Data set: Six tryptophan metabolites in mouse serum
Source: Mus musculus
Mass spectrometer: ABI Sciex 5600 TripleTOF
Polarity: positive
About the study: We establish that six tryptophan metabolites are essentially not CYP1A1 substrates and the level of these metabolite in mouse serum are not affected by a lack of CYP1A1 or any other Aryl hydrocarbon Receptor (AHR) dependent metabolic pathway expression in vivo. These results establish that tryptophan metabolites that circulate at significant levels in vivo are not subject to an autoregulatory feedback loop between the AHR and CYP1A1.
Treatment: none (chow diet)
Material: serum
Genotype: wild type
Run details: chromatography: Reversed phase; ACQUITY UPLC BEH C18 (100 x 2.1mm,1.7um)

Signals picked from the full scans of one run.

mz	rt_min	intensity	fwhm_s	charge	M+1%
516.2831	5.22	2.3e2	16	-	-
972.5866	5.27	1.9e2	26	1	90
568.3047	5.27	1.9e2	21	-	-
299.0442	5.31	2.7e3	10	1	30
463.1237	5.31	2.5e3	18	-	-
249.0704	5.31	1.1e3	18	-	-
462.0794	5.31	9.5e2	13	-	-
139.0738	5.31	8.4e2	13	-	-
259.0251	5.31	7.3e2	16	-	-
101.0588	5.31	6.9e2	16	-	-
114.0905	5.31	6.6e2	10	-	-
457.2663	5.31	6.3e2	8	-	-
638.3498	5.31	5.4e2	18	-	-
355.9874	5.31	3.9e2	16	-	-
356.9938	5.31	3.7e2	21	-	-
304.0246	5.31	2.9e2	10	-	-
485.0685	5.31	2.6e2	10	-	-
655.3494	5.31	2.4e2	21	-	-
245.0782	5.31	1.7e2	21	-	-
676.3283	5.31	1.3e2	13	-	-
310.1141	5.31	1.3e2	18	-	-
190.9322	5.31	1.2e2	18	-	-
515.2825	5.35	5.7e2	31	-	-
167.0686	5.35	4.8e2	31	-	-
639.3538	5.35	4.1e2	13	-	-
313.1414	5.35	3.4e2	26	-	-
384.3072	5.35	3.1e2	13	-	-
656.3595	5.35	2.9e2	16	-	-
527.2824	5.35	2.8e2	21	-	-
193.9204	5.35	1.7e2	21	-	-
475.2880	5.35	1.3e2	16	-	-
161.0952	5.35	1.3e2	28	-	-
71.9286	5.35	1.2e2	18	-	-
183.1012	5.40	2.4e3	8	-	-
388.2189	5.40	2.0e3	8	-	-
366.2387	5.40	1.2e3	10	-	-
137.0949	5.40	9.4e2	10	-	-
313.0602	5.40	7.9e2	13	-	-
272.0334	5.40	6.4e2	10	-	-
119.0851	5.40	4.4e2	10	-	-
